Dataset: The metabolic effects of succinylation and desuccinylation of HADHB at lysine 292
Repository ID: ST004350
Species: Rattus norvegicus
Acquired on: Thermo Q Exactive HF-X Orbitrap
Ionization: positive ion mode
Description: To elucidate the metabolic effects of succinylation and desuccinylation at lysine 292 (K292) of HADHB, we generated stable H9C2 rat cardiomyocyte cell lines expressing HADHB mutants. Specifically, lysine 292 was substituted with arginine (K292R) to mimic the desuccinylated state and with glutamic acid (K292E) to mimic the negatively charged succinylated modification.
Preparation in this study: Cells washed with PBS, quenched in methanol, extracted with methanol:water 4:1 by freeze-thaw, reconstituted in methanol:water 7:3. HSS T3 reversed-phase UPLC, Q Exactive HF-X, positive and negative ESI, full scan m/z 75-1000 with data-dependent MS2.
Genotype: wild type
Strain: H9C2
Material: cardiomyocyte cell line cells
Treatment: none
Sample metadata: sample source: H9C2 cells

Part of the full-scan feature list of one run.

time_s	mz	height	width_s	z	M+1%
406	526.5274	1.9e8	4	-	-
406	527.5341	1.3e8	4	1	24
406	525.5236	1.2e8	4	-	-
406	276.1590	4.6e7	4	1	18
406	291.1960	2.9e7	4	1	18
406	470.3666	1.4e7	4	1	25
406	514.3935	1.3e7	4	1	28
406	426.3419	1.2e7	4	-	-
407	403.3606	3.7e9	7	1	25
407	524.5161	3.8e7	5	-	-
407	100.8376	3.2e7	8	-	-
407	805.7171	1.7e7	4	1	45
407	454.2923	9.8e7	5	1	24
407	400.3427	5.7e7	7	1	27
407	504.3063	3.0e7	6	1	29
407	100.8418	2.9e7	6	-	-
407	341.2682	1.6e7	6	1	24
408	546.3567	1.4e8	6	1	35
408	321.1699	2.5e7	4	1	22
408	145.0648	1.4e7	5	-	-
409	496.3414	8.6e8	5	1	27
409	898.6959	2.2e7	4	1	63
409	403.3130	2.0e7	4	-	-
409	518.3238	1.9e7	6	-	-
413	746.5672	1.6e7	19	-	-
413	235.1697	1.4e7	3	-	-
414	480.3061	1.4e8	5	1	26
415	83.0610	2.4e7	5	-	-
415	426.3588	2.0e7	7	1	32
416	522.3567	1.3e9	6	1	30
416	924.7135	1.8e7	5	1	62
416	130.5852	1.1e7	5	-	-
417	438.2987	2.5e8	5	1	26
417	480.3450	1.4e7	5	1	29
417	660.4905	1.7e7	5	1	37
418	616.4641	4.9e7	4	1	35
418	577.3889	1.2e7	4	1	32
418	482.3574	1.1e7	6	1	25
419	528.4133	4.1e8	4	1	30
419	572.4391	1.4e8	5	1	32
419	291.2523	3.2e7	4	1	20
419	308.2787	3.2e7	4	1	17
419	549.3367	1.6e7	5	1	34
419	440.3599	1.3e9	4	1	25
419	484.3829	1.0e9	5	1	26
419	445.3118	1.8e8	5	1	24
419	423.3314	1.6e8	4	1	23
419	379.3038	1.3e8	4	1	22
419	489.3414	8.9e7	5	1	26
419	467.3581	7.2e7	5	-	-
419	352.3063	3.8e7	5	1	24
419	533.3639	3.6e7	5	1	29
419	505.3111	3.0e7	6	1	29
419	335.2777	3.0e7	5	1	26
419	511.3855	1.5e7	4	-	-
419	468.3547	1.4e7	5	1	25
420	396.3316	4.9e8	4	1	21
420	401.2860	7.5e7	5	1	26
420	461.2858	3.5e7	6	1	30
420	468.3930	1.8e7	5	1	19
420	417.2587	1.3e7	5	1	30
420	110.0867	1.2e7	4	-	-
421	746.5558	1.4e7	7	-	-
422	762.5994	1.6e7	10	1	30
422	104.1075	1.1e8	10	1	6
422	464.3146	5.8e7	4	1	27
425	338.3405	1.6e7	5	1	37
430	630.4762	4.6e7	4	1	33
430	674.5044	2.7e7	4	1	36
431	586.4530	5.1e7	3	1	32
431	542.4231	3.0e7	4	1	32
432	124.0868	1.4e8	3	-	-
432	83.0610	2.8e7	3	-	-
441	644.4968	2.2e7	5	1	36
441	688.5224	1.6e7	5	1	38
443	600.4666	2.0e7	5	1	34
444	556.4405	2.3e7	4	1	30
444	512.4147	2.4e7	5	1	29
444	468.3902	1.5e7	4	1	28
444	517.3689	1.1e7	4	1	29
450	124.0868	1.8e8	3	-	-
471	124.0868	1.2e8	3	1	7
471	83.0609	2.9e7	3	1	5
524	782.5718	6.9e7	3	1	49
524	808.5846	3.4e7	3	1	52
524	754.5329	2.9e7	2	-	-
524	780.5529	2.6e7	2	1	47
524	756.5532	2.0e7	3	1	23
524	804.5503	1.6e7	2	1	48
524	832.5783	1.2e7	2	-	-
525	104.9929	1.6e8	3	-	-
525	105.0426	4.5e7	3	-	-
525	146.0187	4.5e7	3	-	-
525	758.5680	3.1e7	6	1	43
525	810.5999	2.6e7	5	1	46
525	140.0679	2.2e7	3	-	-
525	725.5550	1.9e7	2	-	-
525	120.1019	1.7e7	3	-	-
525	788.6121	1.6e7	7	1	55
525	278.9538	1.5e7	2	-	-
525	504.3062	1.4e7	2	-	-
525	806.5662	1.3e7	4	1	50
526	94.0457	1.2e8	4	-	-
526	703.5727	7.5e7	6	1	39
526	760.5796	6.7e7	7	-	-
526	482.3233	4.8e7	5	1	26
526	732.5539	4.0e7	7	1	48
526	524.3685	3.3e7	5	1	29
526	761.5933	3.1e7	8	1	41
526	466.3293	3.0e7	5	1	24
526	786.5946	2.9e7	5	1	57
526	222.0553	2.4e7	4	-	-
526	522.3562	2.2e7	7	1	28
526	165.0512	2.1e7	3	-	-
526	95.0445	1.8e7	2	-	-
526	94.5460	1.7e7	3	-	-
526	705.5904	1.6e7	8	-	-
526	413.2655	1.6e7	3	-	-
526	724.5236	1.5e7	6	-	-
526	222.0056	1.3e7	3	-	-
526	391.2852	1.2e7	4	1	37
527	111.0204	7.5e8	4	-	-
527	102.0342	4.3e8	4	-	-
527	112.0182	2.8e8	5	1	1
527	111.5189	2.2e8	3	1	11
527	131.5338	1.9e8	4	1	2
527	181.0280	1.5e8	4	1	7
527	199.0013	1.4e8	5	-	-
527	109.5217	1.0e8	4	-	-
527	122.5472	9.8e7	4	-	-
527	89.5072	7.7e7	4	-	-
527	132.5314	7.7e7	4	-	-
527	81.5212	6.5e7	4	-	-
527	139.9878	5.8e7	4	-	-
527	139.0177	5.3e7	5	1	3
527	200.9960	5.2e7	4	1	8
527	199.9989	5.1e7	4	-	-
527	113.0171	4.6e7	4	-	-
527	102.5359	4.4e7	4	-	-
527	90.5074	4.3e7	4	-	-
527	156.9906	4.1e7	6	-	-
527	90.5264	3.3e7	4	-	-
527	91.0064	2.3e7	3	-	-
527	196.0040	2.3e7	4	-	-
527	734.5704	2.2e7	7	1	39
527	181.0149	2.2e7	4	-	-
527	140.0017	2.1e7	4	-	-
527	120.0256	2.0e7	4	1	11
527	158.9865	1.9e7	5	-	-
527	132.0355	1.9e7	4	-	-
527	141.9835	1.9e7	5	-	-
527	100.0116	1.9e7	3	-	-
527	750.5460	1.8e7	6	1	51
527	91.5051	1.8e7	4	-	-
527	89.0087	1.5e7	4	-	-
527	97.9919	1.4e7	5	-	-
527	400.7649	1.3e7	4	2	51
527	399.7667	1.2e7	6	2	49
527	98.0139	1.2e7	4	-	-
527	118.0472	1.2e7	5	-	-
527	104.0306	1.1e7	4	-	-
527	130.5330	1.1e7	4	-	-
527	403.3604	9.4e7	7	1	23
527	130.0502	1.4e7	12	-	-
527	752.5610	1.2e7	7	-	-
528	151.0052	1.7e7	25	2	11
529	114.0665	1.9e7	30	-	-
538	89.5071	8.9e7	7	-	-
540	110.0205	7.6e8	34	-	-
540	110.5218	6.9e7	28	-	-
540	187.0455	2.2e7	29	-	-
542	109.0227	4.6e7	28	1	12
543	196.0173	2.4e7	24	1	10
544	89.5071	1.0e8	6	-	-
544	234.9570	2.0e7	32	1	7
544	152.9948	1.4e7	32	-	-
545	154.9903	1.8e8	34	1	5
545	83.0610	1.3e8	49	-	-
545	126.0333	1.3e7	29	-	-
548	88.0763	1.6e7	29	-	-
549	98.5126	9.9e7	37	-	-
554	89.5071	7.7e7	10	-	-
560	88.0763	1.9e7	16	-	-
563	89.5072	5.5e7	10	-	-
584	88.0763	2.0e7	27	-	-
592	84.0812	1.3e7	16	-	-
